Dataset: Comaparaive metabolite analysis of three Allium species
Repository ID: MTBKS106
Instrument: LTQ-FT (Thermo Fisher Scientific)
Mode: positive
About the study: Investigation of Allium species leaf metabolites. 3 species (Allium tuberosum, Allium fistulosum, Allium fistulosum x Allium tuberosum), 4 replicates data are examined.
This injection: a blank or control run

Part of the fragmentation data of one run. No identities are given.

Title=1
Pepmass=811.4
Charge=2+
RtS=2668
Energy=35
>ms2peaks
666.1 | 14
679.8 | 22
680.5 | 30
722.3 | 6
723.1 | 10
736.6 | 100
737.6 | 17
788.1 | 16
793.3 | 7
801.7 | 5
1065.5 | 7
1164.5 | 15
1165.6 | 10
1221.6 | 7

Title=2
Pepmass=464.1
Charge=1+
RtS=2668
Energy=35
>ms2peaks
192.9 | 32
194.0 | 40
195.1 | 89
207.1 | 11
208.2 | 34
209.1 | 100
210.1 | 17
211.1 | 21
227.1 | 18
403.2 | 6
427.3 | 7
445.4 | 44
446.3 | 26
454.7 | 11

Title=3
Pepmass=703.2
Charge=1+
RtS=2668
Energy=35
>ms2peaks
223.0 | 25
281.1 | 21
341.0 | 26
355.1 | 28
356.2 | 23
371.0 | 57
372.0 | 20
429.0 | 100
430.1 | 71
444.9 | 94
445.9 | 51
666.2 | 27
666.8 | 44
667.7 | 38

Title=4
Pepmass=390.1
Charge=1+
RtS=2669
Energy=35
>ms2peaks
137.1 | 94
138.0 | 15
153.2 | 14
164.1 | 12
165.2 | 29
207.0 | 13
308.1 | 100
321.8 | 16
344.2 | 15
361.9 | 13
371.5 | 62
372.3 | 63
380.9 | 12
381.8 | 17

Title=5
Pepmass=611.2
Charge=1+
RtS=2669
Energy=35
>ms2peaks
195.1 | 10
196.1 | 6
366.2 | 12
369.2 | 9
397.2 | 39
398.2 | 87
399.2 | 13
436.2 | 7
437.2 | 14
448.2 | 43
449.2 | 100
450.3 | 15
578.3 | 29
579.3 | 7

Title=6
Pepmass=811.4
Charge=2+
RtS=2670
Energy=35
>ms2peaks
666.1 | 12
679.8 | 26
680.5 | 34
722.7 | 14
736.6 | 100
737.5 | 19
788.2 | 18
793.4 | 11
801.6 | 9
1065.5 | 7
1066.5 | 5
1164.5 | 16
1165.6 | 12
1221.5 | 6

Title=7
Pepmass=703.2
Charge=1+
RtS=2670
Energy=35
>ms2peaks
223.1 | 16
267.0 | 19
281.1 | 25
296.9 | 23
341.0 | 33
355.1 | 34
371.0 | 75
372.1 | 23
429.0 | 90
430.0 | 72
444.9 | 100
446.0 | 41
666.6 | 67
667.6 | 61

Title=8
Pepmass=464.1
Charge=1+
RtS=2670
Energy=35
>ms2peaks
178.9 | 6
192.1 | 14
193.1 | 21
194.0 | 41
195.1 | 100
196.1 | 7
207.5 | 16
208.1 | 24
209.1 | 65
211.1 | 19
227.0 | 8
436.2 | 7
445.3 | 42
446.3 | 21

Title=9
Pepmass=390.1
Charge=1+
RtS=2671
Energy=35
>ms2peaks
119.1 | 21
137.1 | 100
138.0 | 13
164.1 | 15
165.2 | 18
207.1 | 9
308.0 | 32
347.1 | 14
348.8 | 10
371.5 | 52
372.3 | 39
374.9 | 13
375.9 | 12
382.1 | 14

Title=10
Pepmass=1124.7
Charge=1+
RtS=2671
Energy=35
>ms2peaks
864.5 | 2
994.6 | 7
995.6 | 6
1037.7 | 2
1038.7 | 3
1065.6 | 67
1066.6 | 100
1067.7 | 7
1095.6 | 2
1096.7 | 4
1105.5 | 15
1106.6 | 28

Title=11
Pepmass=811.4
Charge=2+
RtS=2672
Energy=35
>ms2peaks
665.9 | 8
666.7 | 9
680.1 | 50
681.1 | 9
722.5 | 13
727.8 | 6
736.6 | 100
737.5 | 18
788.2 | 19
793.7 | 5
801.7 | 9
1065.5 | 8
1164.6 | 18
1165.5 | 10

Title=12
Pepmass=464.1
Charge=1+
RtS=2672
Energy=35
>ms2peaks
192.0 | 9
193.0 | 37
194.0 | 26
195.0 | 82
207.1 | 21
208.1 | 28
209.1 | 100
210.1 | 8
211.1 | 14
226.2 | 6
227.1 | 9
445.4 | 32
446.4 | 14
449.0 | 6

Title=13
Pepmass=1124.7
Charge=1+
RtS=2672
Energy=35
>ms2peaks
863.5 | 2
994.6 | 5
995.6 | 8
1038.6 | 4
1065.6 | 65
1066.6 | 100
1067.7 | 5
1096.6 | 4
1105.6 | 15
1106.6 | 27

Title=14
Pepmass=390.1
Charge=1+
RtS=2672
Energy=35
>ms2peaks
137.2 | 30
223.1 | 12
282.3 | 15
297.1 | 33
298.0 | 64
308.0 | 85
316.7 | 18
322.0 | 33
347.4 | 14
349.1 | 19
357.5 | 18
371.4 | 45
372.3 | 100
373.9 | 12

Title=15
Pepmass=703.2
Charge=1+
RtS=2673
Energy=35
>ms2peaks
267.1 | 18
281.1 | 30
341.0 | 35
355.1 | 43
356.2 | 23
371.0 | 69
372.0 | 32
428.9 | 100
430.1 | 75
444.9 | 85
445.9 | 51
666.1 | 16
666.8 | 58
667.7 | 46

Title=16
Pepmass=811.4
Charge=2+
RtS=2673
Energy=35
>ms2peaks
666.1 | 10
680.1 | 43
681.2 | 7
722.6 | 11
736.6 | 100
737.6 | 14
787.9 | 10
788.6 | 11
793.1 | 6
801.8 | 6
1164.5 | 13
1165.5 | 10
1221.5 | 6
1222.6 | 5

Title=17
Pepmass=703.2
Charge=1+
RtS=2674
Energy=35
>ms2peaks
223.1 | 23
267.1 | 21
281.1 | 24
341.1 | 29
355.0 | 50
371.0 | 68
372.1 | 39
428.9 | 100
430.1 | 81
444.9 | 98
445.9 | 55
666.0 | 24
666.7 | 60
667.7 | 55

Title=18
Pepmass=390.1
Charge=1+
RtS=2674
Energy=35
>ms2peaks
119.0 | 14
135.9 | 11
137.1 | 100
138.1 | 9
164.1 | 14
165.2 | 12
308.0 | 51
319.4 | 7
347.6 | 11
354.1 | 12
362.2 | 8
371.3 | 33
372.4 | 72
380.5 | 8

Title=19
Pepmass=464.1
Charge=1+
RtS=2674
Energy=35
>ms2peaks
192.3 | 7
193.0 | 23
194.0 | 43
195.0 | 100
195.9 | 11
207.1 | 13
208.0 | 34
209.1 | 95
210.2 | 23
211.1 | 18
227.0 | 6
419.1 | 6
445.4 | 19
446.5 | 18

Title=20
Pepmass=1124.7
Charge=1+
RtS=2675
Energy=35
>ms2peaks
864.6 | 3
994.6 | 3
995.6 | 6
1038.8 | 3
1065.6 | 33
1066.7 | 100
1067.6 | 5
1096.6 | 3
1105.7 | 9
1106.7 | 23

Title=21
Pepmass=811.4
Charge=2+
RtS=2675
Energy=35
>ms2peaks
666.1 | 11
679.9 | 31
680.5 | 24
722.7 | 12
736.6 | 100
737.6 | 15
787.9 | 11
788.7 | 10
793.5 | 10
801.7 | 7
1065.5 | 7
1164.5 | 12
1165.6 | 9
1221.5 | 6

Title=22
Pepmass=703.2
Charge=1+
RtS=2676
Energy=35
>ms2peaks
223.1 | 23
267.1 | 20
281.2 | 35
297.0 | 24
341.1 | 30
355.0 | 44
371.0 | 52
372.0 | 32
429.0 | 100
430.0 | 61
444.9 | 92
445.9 | 47
666.6 | 71
667.7 | 44

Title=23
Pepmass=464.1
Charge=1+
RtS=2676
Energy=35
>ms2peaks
192.2 | 14
193.0 | 41
194.0 | 41
195.1 | 100
196.2 | 8
207.1 | 13
208.1 | 29
209.0 | 92
210.1 | 13
211.1 | 23
227.0 | 7
445.5 | 30
446.5 | 9
454.8 | 15

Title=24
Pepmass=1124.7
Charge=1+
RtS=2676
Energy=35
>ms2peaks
994.6 | 3
995.6 | 7
1038.7 | 5
1065.6 | 32
1066.6 | 100
1067.7 | 7
1095.9 | 2
1096.7 | 3
1105.8 | 8
1106.7 | 23

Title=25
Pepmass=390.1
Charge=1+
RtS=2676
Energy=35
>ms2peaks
137.1 | 61
164.1 | 15
165.0 | 21
242.1 | 18
245.6 | 14
307.9 | 100
343.4 | 23
348.3 | 16
351.7 | 15
354.2 | 22
371.3 | 49
372.4 | 78
381.0 | 22
382.2 | 27

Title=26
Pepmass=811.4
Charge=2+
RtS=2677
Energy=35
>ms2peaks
666.0 | 13
679.8 | 28
680.5 | 31
722.6 | 13
736.6 | 100
737.5 | 20
787.8 | 9
788.4 | 10
793.2 | 7
794.0 | 6
801.7 | 6
1164.6 | 15
1165.5 | 10
1221.5 | 7

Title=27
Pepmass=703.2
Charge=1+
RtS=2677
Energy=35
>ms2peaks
223.0 | 26
267.0 | 22
281.1 | 28
296.9 | 20
341.0 | 46
355.1 | 36
371.0 | 69
372.0 | 31
429.0 | 94
430.1 | 56
444.9 | 100
446.0 | 45
666.5 | 82
667.7 | 63

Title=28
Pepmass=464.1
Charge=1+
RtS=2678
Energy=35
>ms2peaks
191.2 | 9
192.0 | 9
193.0 | 29
194.1 | 39
195.1 | 87
196.1 | 9
207.2 | 10
208.1 | 31
209.1 | 100
210.1 | 10
211.0 | 17
227.1 | 12
417.2 | 8
445.4 | 25

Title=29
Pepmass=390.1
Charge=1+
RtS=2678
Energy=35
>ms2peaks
119.1 | 17
135.0 | 17
136.5 | 15
137.1 | 100
138.1 | 14
153.1 | 16
164.1 | 15
165.1 | 27
251.1 | 15
307.8 | 75
322.2 | 12
371.5 | 75
372.4 | 65
381.9 | 12

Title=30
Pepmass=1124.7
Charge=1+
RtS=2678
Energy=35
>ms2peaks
864.6 | 2
994.6 | 5
995.6 | 7
1037.6 | 2
1038.7 | 4
1065.6 | 63
1066.6 | 100
1067.6 | 7
1096.6 | 4
1105.6 | 14
1106.6 | 28

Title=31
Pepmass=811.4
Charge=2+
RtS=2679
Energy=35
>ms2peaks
665.9 | 9
680.0 | 48
681.0 | 9
722.4 | 5
723.1 | 8
736.6 | 100
737.5 | 22
788.1 | 17
793.1 | 6
794.1 | 6
1065.4 | 7
1164.5 | 16
1165.6 | 10
1221.6 | 7

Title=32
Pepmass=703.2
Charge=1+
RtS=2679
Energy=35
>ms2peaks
207.1 | 16
223.1 | 22
267.0 | 22
281.1 | 24
341.1 | 31
355.1 | 36
371.0 | 63
372.0 | 21
428.9 | 90
430.0 | 58
444.9 | 100
446.0 | 48
666.5 | 81
667.6 | 44

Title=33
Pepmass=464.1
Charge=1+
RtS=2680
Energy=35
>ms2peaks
192.2 | 5
193.0 | 34
194.1 | 34
195.1 | 100
196.0 | 8
207.1 | 17
208.2 | 19
209.1 | 88
210.0 | 6
210.9 | 18
212.0 | 5
226.9 | 12
445.3 | 36
446.5 | 16

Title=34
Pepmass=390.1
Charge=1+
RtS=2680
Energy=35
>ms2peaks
137.0 | 100
164.1 | 32
165.1 | 40
251.0 | 12
263.1 | 13
307.9 | 75
348.3 | 12
354.3 | 14
361.2 | 12
371.4 | 61
372.4 | 93
381.0 | 13
381.8 | 15
389.9 | 11

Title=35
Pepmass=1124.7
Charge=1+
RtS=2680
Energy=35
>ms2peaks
864.4 | 2
994.6 | 3
995.6 | 9
1038.7 | 4
1065.8 | 43
1066.6 | 100
1067.7 | 7
1096.6 | 4
1105.8 | 9
1106.7 | 24
1107.7 | 2

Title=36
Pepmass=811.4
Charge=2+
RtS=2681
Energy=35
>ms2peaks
666.1 | 13
679.8 | 26
680.5 | 24
722.6 | 11
736.6 | 100
737.6 | 20
787.9 | 9
788.6 | 11
793.2 | 6
1065.5 | 7
1164.5 | 14
1165.5 | 8
1221.5 | 6
1222.5 | 6

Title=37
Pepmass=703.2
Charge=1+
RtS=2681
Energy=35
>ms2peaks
223.1 | 21
267.0 | 17
281.1 | 27
341.0 | 32
355.1 | 40
356.1 | 22
371.0 | 61
372.0 | 24
429.0 | 85
430.0 | 57
444.9 | 100
445.9 | 40
666.5 | 66
667.6 | 63

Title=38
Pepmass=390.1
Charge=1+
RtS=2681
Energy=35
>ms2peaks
119.0 | 18
137.0 | 100
138.0 | 19
153.1 | 18
164.1 | 15
165.1 | 14
308.1 | 81
322.1 | 21
343.5 | 18
358.1 | 10
371.3 | 39
372.3 | 96
381.1 | 9
382.0 | 18

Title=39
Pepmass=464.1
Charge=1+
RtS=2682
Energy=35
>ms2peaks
192.1 | 8
193.1 | 38
194.1 | 26
195.0 | 100
196.1 | 7
207.1 | 21
208.0 | 24
209.1 | 78
211.1 | 16
226.3 | 7
227.1 | 9
445.3 | 34
446.3 | 23
454.7 | 10

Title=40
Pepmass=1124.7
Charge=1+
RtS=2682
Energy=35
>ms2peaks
864.6 | 2
994.6 | 4
995.6 | 7
1038.7 | 3
1065.6 | 38
1066.6 | 100
1067.8 | 5
1096.7 | 3
1105.7 | 8
1106.7 | 22

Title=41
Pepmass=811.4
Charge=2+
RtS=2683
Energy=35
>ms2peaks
665.8 | 9
680.1 | 50
681.1 | 8
722.3 | 8
723.1 | 7
736.6 | 100
737.5 | 16
788.1 | 20
793.2 | 6
801.9 | 5
1065.4 | 7
1164.5 | 18
1165.5 | 11
1221.6 | 8

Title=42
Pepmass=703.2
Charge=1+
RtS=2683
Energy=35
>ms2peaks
223.1 | 26
267.2 | 21
281.0 | 33
341.0 | 40
355.1 | 37
356.0 | 22
371.0 | 62
372.0 | 26
429.0 | 100
430.1 | 63
444.9 | 93
446.0 | 52
666.5 | 77
667.7 | 60

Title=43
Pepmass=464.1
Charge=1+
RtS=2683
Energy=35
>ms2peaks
193.0 | 43
194.1 | 43
195.1 | 100
207.0 | 17
208.2 | 29
209.2 | 99
210.2 | 13
211.1 | 15
226.9 | 12
403.5 | 6
417.5 | 7
419.2 | 7
445.4 | 32
446.4 | 13

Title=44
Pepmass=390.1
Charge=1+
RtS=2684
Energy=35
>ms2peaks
137.1 | 20
150.1 | 13
164.2 | 15
224.2 | 15
282.2 | 20
297.0 | 27
298.0 | 100
301.8 | 13
307.9 | 69
341.3 | 14
362.2 | 17
371.6 | 77
372.5 | 56
390.1 | 11

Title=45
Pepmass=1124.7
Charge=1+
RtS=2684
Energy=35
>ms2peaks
864.5 | 3
994.7 | 3
995.7 | 8
1038.7 | 5
1065.8 | 55
1066.7 | 100
1067.6 | 7
1096.7 | 4
1105.7 | 9
1106.7 | 29

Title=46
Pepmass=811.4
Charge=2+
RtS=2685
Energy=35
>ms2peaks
666.1 | 12
680.1 | 48
681.1 | 11
722.6 | 11
736.6 | 100
737.6 | 16
788.1 | 17
793.6 | 8
801.6 | 6
1065.5 | 6
1164.5 | 15
1165.5 | 11
1221.6 | 6
1222.7 | 5

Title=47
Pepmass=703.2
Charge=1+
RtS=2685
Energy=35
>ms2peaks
223.1 | 21
267.0 | 26
281.1 | 32
341.0 | 28
355.1 | 41
371.0 | 60
372.0 | 23
429.0 | 100
430.0 | 62
444.9 | 95
446.0 | 39
666.1 | 23
666.8 | 64
667.7 | 45

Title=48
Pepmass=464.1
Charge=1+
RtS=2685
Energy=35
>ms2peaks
192.3 | 10
193.1 | 29
193.9 | 36
195.0 | 100
196.1 | 16
206.9 | 10
208.3 | 32
209.2 | 94
210.1 | 7
211.0 | 20
227.0 | 16
298.6 | 6
445.4 | 36
446.2 | 14

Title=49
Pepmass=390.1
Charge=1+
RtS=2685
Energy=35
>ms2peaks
137.0 | 33
165.1 | 13
234.1 | 9
251.2 | 10
262.1 | 9
296.8 | 9
298.0 | 38
308.0 | 100
322.0 | 34
347.2 | 9
361.1 | 15
371.3 | 38
372.5 | 42
382.2 | 14

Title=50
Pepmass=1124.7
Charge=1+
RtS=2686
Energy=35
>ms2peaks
864.5 | 2
994.7 | 3
995.7 | 6
1038.7 | 3
1065.7 | 35
1066.7 | 100
1067.7 | 6
1096.7 | 3
1105.6 | 7
1106.7 | 24

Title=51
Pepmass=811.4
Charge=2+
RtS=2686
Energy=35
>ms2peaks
666.0 | 19
680.1 | 74
681.1 | 13
722.6 | 18
727.7 | 7
736.3 | 83
737.1 | 100
788.1 | 26
793.6 | 11
801.7 | 9
1065.5 | 10
1164.6 | 26
1165.6 | 17
1221.6 | 9

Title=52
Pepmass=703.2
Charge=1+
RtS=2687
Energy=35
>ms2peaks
223.0 | 23
267.0 | 22
281.1 | 26
341.2 | 35
355.0 | 36
356.0 | 22
371.0 | 65
372.0 | 31
429.0 | 88
430.0 | 68
444.9 | 100
445.9 | 52
666.6 | 56
667.6 | 52

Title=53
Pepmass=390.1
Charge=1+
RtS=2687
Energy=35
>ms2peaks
137.0 | 17
149.2 | 8
166.9 | 11
222.8 | 8
282.2 | 15
296.9 | 28
298.0 | 100
307.4 | 11
308.1 | 51
318.4 | 9
321.8 | 11
347.4 | 9
371.4 | 17
372.4 | 53

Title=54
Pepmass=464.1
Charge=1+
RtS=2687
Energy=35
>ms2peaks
192.4 | 8
193.1 | 26
194.1 | 37
195.1 | 100
207.3 | 7
208.1 | 37
209.1 | 84
210.1 | 10
211.0 | 20
226.9 | 10
335.5 | 5
405.6 | 5
445.4 | 39
446.2 | 14

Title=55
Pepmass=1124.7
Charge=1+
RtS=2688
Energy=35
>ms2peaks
864.5 | 2
994.6 | 3
995.7 | 8
1038.7 | 4
1065.8 | 46
1066.7 | 100
1067.8 | 7
1096.7 | 3
1105.8 | 10
1106.7 | 23

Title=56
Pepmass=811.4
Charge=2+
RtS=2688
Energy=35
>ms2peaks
666.1 | 16
679.8 | 27
680.5 | 29
722.6 | 14
736.6 | 100
737.5 | 15
788.1 | 19
793.1 | 6
794.2 | 6
801.7 | 8
1065.5 | 8
1164.6 | 16
1165.6 | 9
1221.5 | 7

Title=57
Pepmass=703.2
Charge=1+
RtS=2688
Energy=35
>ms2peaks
267.0 | 18
281.1 | 26
297.0 | 14
341.1 | 30
355.0 | 31
356.0 | 15
370.9 | 56
372.0 | 16
429.0 | 100
430.1 | 47
444.9 | 89
446.0 | 32
666.6 | 65
667.6 | 39

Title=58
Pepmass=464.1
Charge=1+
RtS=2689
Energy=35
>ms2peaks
192.3 | 9
193.1 | 42
194.1 | 44
195.0 | 93
207.0 | 18
208.1 | 35
209.1 | 100
210.1 | 10
211.2 | 17
226.9 | 16
445.4 | 25
446.5 | 23
454.6 | 7
455.7 | 9

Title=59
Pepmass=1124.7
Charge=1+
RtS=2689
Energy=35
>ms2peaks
994.6 | 5
995.6 | 7
1037.7 | 2
1038.6 | 4
1065.7 | 51
1066.6 | 100
1067.6 | 7
1096.7 | 3
1105.7 | 13
1106.6 | 22

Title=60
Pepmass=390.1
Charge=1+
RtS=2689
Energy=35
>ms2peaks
119.0 | 13
137.1 | 95
165.2 | 16
251.2 | 20
272.5 | 13
308.1 | 71
316.2 | 13
318.3 | 21
321.9 | 30
358.4 | 13
371.5 | 64
372.4 | 100
381.4 | 15
390.4 | 22

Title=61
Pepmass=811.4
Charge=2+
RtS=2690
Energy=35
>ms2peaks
665.8 | 7
666.5 | 9
679.8 | 25
680.6 | 31
722.5 | 9
736.6 | 100
737.5 | 19
788.1 | 18
789.1 | 6
793.3 | 8
801.7 | 6
1065.5 | 6
1164.6 | 16
1165.5 | 10

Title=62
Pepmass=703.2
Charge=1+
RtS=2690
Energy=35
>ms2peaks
223.1 | 21
267.0 | 20
281.1 | 33
341.1 | 31
355.1 | 40
371.0 | 63
372.0 | 19
429.0 | 100
430.1 | 47
444.9 | 88
446.0 | 36
666.1 | 19
666.7 | 90
667.7 | 33

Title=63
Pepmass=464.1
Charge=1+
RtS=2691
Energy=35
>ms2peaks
191.1 | 6
192.3 | 6
193.0 | 41
194.0 | 36
195.0 | 100
207.0 | 16
208.1 | 34
209.0 | 99
210.1 | 12
211.1 | 18
438.5 | 5
445.3 | 30
446.4 | 14
454.5 | 9

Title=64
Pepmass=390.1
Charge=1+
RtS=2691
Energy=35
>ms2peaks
119.0 | 10
137.0 | 100
138.1 | 16
164.1 | 26
165.1 | 25
307.9 | 60
322.0 | 21
347.3 | 10
348.5 | 8
358.4 | 8
371.3 | 44
372.3 | 65
374.9 | 21
382.2 | 15

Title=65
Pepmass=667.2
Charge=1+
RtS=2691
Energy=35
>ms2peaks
341.1 | 30
428.5 | 21
429.2 | 66
442.9 | 12
444.0 | 12
445.1 | 12
517.2 | 17
518.2 | 22
519.1 | 29
648.2 | 19
649.3 | 52
650.1 | 21
651.1 | 100
652.2 | 25

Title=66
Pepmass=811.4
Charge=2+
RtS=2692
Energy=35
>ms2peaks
666.2 | 17
679.8 | 26
680.6 | 37
722.6 | 13
736.6 | 100
737.5 | 20
787.8 | 9
788.6 | 12
793.2 | 6
801.7 | 6
1065.5 | 9
1164.5 | 18
1165.6 | 10
1221.5 | 7

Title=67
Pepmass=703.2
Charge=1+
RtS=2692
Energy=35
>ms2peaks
223.1 | 24
267.2 | 19
281.1 | 24
341.1 | 32
342.1 | 14
355.1 | 28
370.9 | 70
372.0 | 23
429.0 | 100
430.1 | 54
445.0 | 89
446.0 | 50
666.6 | 65
667.7 | 32

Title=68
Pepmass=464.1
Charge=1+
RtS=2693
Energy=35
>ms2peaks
179.1 | 7
193.1 | 38
194.1 | 32
195.0 | 100
207.1 | 10
208.0 | 21
209.1 | 88
210.1 | 9
211.1 | 13
226.5 | 8
427.9 | 5
445.3 | 34
446.2 | 12
446.9 | 7

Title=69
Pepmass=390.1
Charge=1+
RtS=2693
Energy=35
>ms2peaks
119.0 | 11
137.0 | 55
165.3 | 19
279.2 | 10
298.1 | 13
308.1 | 87
322.2 | 17
348.1 | 10
361.9 | 13
371.2 | 29
372.3 | 100
375.2 | 12
376.1 | 11
380.9 | 12

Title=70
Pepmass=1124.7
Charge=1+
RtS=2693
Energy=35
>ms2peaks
863.6 | 3
994.6 | 4
995.6 | 7
1037.6 | 2
1038.6 | 5
1065.6 | 62
1066.6 | 100
1067.7 | 7
1096.6 | 4
1105.6 | 15
1106.6 | 29
1107.6 | 2

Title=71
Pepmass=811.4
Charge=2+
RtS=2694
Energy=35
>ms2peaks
666.1 | 18
679.8 | 40
680.5 | 44
722.7 | 20
736.4 | 100
737.0 | 84
788.1 | 28
789.0 | 10
793.2 | 12
794.1 | 8
1065.4 | 14
1164.6 | 21
1165.6 | 15
1221.6 | 11

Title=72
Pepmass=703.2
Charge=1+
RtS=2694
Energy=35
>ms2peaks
223.1 | 17
281.1 | 25
341.0 | 22
342.0 | 14
355.2 | 26
356.1 | 17
371.0 | 44
372.0 | 15
429.0 | 100
430.0 | 41
445.0 | 68
446.0 | 36
666.6 | 55
667.6 | 32

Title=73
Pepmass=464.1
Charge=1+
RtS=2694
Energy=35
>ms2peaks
192.0 | 6
193.0 | 41
194.1 | 45
195.1 | 91
196.1 | 8
207.1 | 15
208.1 | 32
209.1 | 100
210.3 | 11
211.0 | 18
226.9 | 8
427.3 | 6
445.3 | 34
446.2 | 17

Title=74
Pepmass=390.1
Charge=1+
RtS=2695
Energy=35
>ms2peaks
119.1 | 18
137.1 | 100
165.1 | 30
192.3 | 13
251.4 | 20
308.0 | 63
322.0 | 19
331.2 | 16
333.6 | 13
349.2 | 13
354.1 | 14
371.3 | 49
372.2 | 99
382.2 | 13

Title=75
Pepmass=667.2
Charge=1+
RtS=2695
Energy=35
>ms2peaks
325.1 | 23
341.0 | 32
355.2 | 24
429.1 | 100
443.1 | 30
444.1 | 17
518.1 | 43
519.2 | 30
621.5 | 28
648.4 | 38
649.2 | 56
650.1 | 33
651.1 | 95
652.2 | 39

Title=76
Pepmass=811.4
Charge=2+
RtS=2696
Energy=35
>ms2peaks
665.8 | 8
666.5 | 8
680.1 | 48
681.0 | 12
722.6 | 13
727.7 | 6
736.6 | 100
737.5 | 21
788.1 | 22
793.2 | 7
1065.5 | 8
1164.6 | 15
1165.5 | 11
1221.5 | 7

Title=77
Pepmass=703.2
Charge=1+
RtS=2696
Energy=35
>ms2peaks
223.0 | 19
267.1 | 18
281.0 | 22
297.0 | 15
341.0 | 27
355.1 | 43
356.1 | 14
370.9 | 63
429.1 | 100
430.2 | 57
444.9 | 94
445.9 | 47
666.7 | 71
667.6 | 34

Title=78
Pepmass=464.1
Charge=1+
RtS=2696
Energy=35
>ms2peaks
191.1 | 7
192.0 | 10
193.0 | 34
194.2 | 41
195.0 | 89
207.2 | 18
208.2 | 32
209.1 | 100
210.1 | 11
211.1 | 9
213.0 | 7
227.2 | 6
445.5 | 30
446.4 | 11

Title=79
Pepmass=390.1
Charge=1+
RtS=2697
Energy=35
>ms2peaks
119.0 | 25
137.1 | 81
149.0 | 18
165.2 | 43
298.1 | 19
307.4 | 28
308.1 | 60
336.8 | 23
348.3 | 25
361.4 | 19
362.5 | 24
371.3 | 69
372.2 | 100
380.5 | 31

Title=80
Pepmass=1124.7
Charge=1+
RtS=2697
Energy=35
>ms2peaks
994.6 | 4
995.6 | 6
1037.7 | 2
1038.7 | 4
1065.6 | 50
1066.6 | 100
1067.7 | 6
1096.7 | 3
1105.7 | 11
1106.7 | 27

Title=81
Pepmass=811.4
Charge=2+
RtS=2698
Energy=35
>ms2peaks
666.1 | 12
679.8 | 29
680.5 | 19
681.1 | 10
722.4 | 8
723.1 | 7
736.6 | 100
737.5 | 21
787.8 | 9
788.4 | 11
793.2 | 9
1065.5 | 7
1164.6 | 16
1165.6 | 9

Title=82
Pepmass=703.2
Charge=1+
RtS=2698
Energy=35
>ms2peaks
223.1 | 23
281.0 | 22
297.0 | 21
341.1 | 37
355.0 | 33
371.0 | 72
371.9 | 20
429.0 | 100
430.0 | 82
444.9 | 93
445.9 | 64
666.3 | 35
667.1 | 77
667.8 | 40

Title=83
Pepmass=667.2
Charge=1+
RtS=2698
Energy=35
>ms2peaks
341.1 | 33
355.2 | 25
427.2 | 16
429.0 | 89
444.3 | 39
517.9 | 40
519.0 | 28
621.3 | 17
630.6 | 18
648.4 | 49
649.3 | 100
650.4 | 23
651.1 | 63
652.0 | 41

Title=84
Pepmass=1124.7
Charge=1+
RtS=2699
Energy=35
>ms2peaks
864.5 | 3
994.7 | 3
995.7 | 7
1038.7 | 4
1062.8 | 2
1065.9 | 41
1066.7 | 100
1067.6 | 8
1096.7 | 4
1105.8 | 7
1106.7 | 29

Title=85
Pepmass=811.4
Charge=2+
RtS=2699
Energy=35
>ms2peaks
666.6 | 10
680.1 | 48
681.1 | 13
722.4 | 8
723.0 | 8
736.6 | 100
737.5 | 20
787.8 | 9
788.5 | 11
793.2 | 8
801.6 | 7
1065.5 | 6
1164.6 | 16
1165.6 | 12

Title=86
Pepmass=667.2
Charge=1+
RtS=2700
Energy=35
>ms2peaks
341.0 | 23
354.9 | 17
428.3 | 21
429.1 | 100
444.1 | 16
445.1 | 20
518.0 | 36
519.1 | 37
635.3 | 13
648.4 | 33
649.2 | 52
650.2 | 39
651.1 | 78
652.0 | 29

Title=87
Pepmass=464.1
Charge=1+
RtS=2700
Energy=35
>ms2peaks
193.1 | 33
194.1 | 35
195.0 | 95
196.1 | 10
207.0 | 12
208.0 | 24
209.0 | 100
210.2 | 5
211.1 | 13
226.9 | 7
250.4 | 7
445.4 | 28
446.4 | 19
464.0 | 8

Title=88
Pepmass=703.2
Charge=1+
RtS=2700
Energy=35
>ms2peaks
223.1 | 19
267.1 | 16
281.0 | 30
297.0 | 16
341.1 | 29
355.1 | 38
371.0 | 59
372.1 | 20
429.0 | 100
429.9 | 52
445.0 | 92
446.0 | 39
666.6 | 75
667.6 | 49

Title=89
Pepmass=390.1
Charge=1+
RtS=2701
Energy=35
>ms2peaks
137.1 | 75
164.2 | 18
165.2 | 24
276.1 | 18
308.0 | 100
322.0 | 28
344.5 | 32
346.6 | 25
348.9 | 23
353.9 | 44
371.5 | 90
372.4 | 91
375.2 | 16
380.4 | 43

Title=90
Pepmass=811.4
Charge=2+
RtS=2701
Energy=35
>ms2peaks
665.8 | 12
666.6 | 11
680.1 | 78
681.1 | 12
722.7 | 24
736.3 | 96
737.0 | 100
788.2 | 35
793.6 | 11
801.7 | 8
1065.5 | 14
1164.5 | 27
1165.6 | 17
1221.6 | 11

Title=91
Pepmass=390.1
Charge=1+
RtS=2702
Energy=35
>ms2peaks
119.2 | 20
137.1 | 91
153.1 | 16
164.1 | 23
165.0 | 16
177.9 | 17
251.0 | 26
270.0 | 17
308.0 | 92
354.3 | 16
371.4 | 91
372.3 | 100
381.3 | 17
382.2 | 17
